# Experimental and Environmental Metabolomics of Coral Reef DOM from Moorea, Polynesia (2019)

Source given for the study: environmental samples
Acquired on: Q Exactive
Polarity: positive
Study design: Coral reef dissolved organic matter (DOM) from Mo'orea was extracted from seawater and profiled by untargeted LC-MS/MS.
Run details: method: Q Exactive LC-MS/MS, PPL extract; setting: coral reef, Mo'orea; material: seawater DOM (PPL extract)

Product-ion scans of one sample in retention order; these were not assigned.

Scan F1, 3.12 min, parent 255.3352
85.029 = 100.0, 85.065 = 2.6
153.158 = 2.7, 187.097 = 18.6

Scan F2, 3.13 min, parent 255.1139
85.029 = 100.0, 85.065 = 2.4
153.158 = 2.9, 187.096 = 19.9

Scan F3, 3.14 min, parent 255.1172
85.029 = 100.0, 85.065 = 2.6
153.158 = 3.1, 187.097 = 19.1

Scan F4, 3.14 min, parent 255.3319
85.029 = 100.0, 85.065 = 2.6
153.158 = 2.9, 187.097 = 18.6

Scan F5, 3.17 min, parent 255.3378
85.029 = 100.0, 85.065 = 2.8
153.158 = 2.7, 187.097 = 19.7

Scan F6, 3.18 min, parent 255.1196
85.029 = 100.0, 85.065 = 2.5
153.158 = 2.8, 187.097 = 20.1

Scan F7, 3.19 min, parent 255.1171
85.029 = 100.0, 85.065 = 2.8
153.158 = 2.8, 187.097 = 19.8

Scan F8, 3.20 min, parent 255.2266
85.029 = 100.0, 85.065 = 2.8
153.159 = 2.6, 187.097 = 17.9
255.227 = 57.2

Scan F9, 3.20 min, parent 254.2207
85.029 = 100.0, 85.065 = 2.6
152.152 = 2.8, 187.097 = 20.2
254.221 = 61.5

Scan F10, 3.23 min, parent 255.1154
85.029 = 100.0, 85.065 = 2.6
153.158 = 2.9, 187.097 = 19.6

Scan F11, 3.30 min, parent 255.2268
85.029 = 100.0, 85.065 = 2.9
153.159 = 2.9, 187.097 = 19.0
255.227 = 62.5

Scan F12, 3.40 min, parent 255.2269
85.029 = 100.0, 85.065 = 2.7
153.158 = 2.7, 187.097 = 19.6
255.227 = 60.9

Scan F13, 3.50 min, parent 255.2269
85.029 = 100.0, 85.065 = 2.8
153.158 = 2.8, 187.097 = 19.0
255.227 = 63.3

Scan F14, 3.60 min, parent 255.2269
85.029 = 100.0, 85.065 = 2.9
153.159 = 2.8, 187.097 = 19.6
255.227 = 63.9

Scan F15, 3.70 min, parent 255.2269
85.029 = 100.0, 85.065 = 2.7
153.159 = 2.8, 187.097 = 18.7
255.227 = 63.8

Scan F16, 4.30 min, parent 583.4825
99.044 = 82.5, 201.112 = 13.1
269.242 = 100.0

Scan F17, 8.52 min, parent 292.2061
135.080 = 3.2, 180.138 = 6.8
233.191 = 0.7, 247.206 = 2.3
292.207 = 100.0
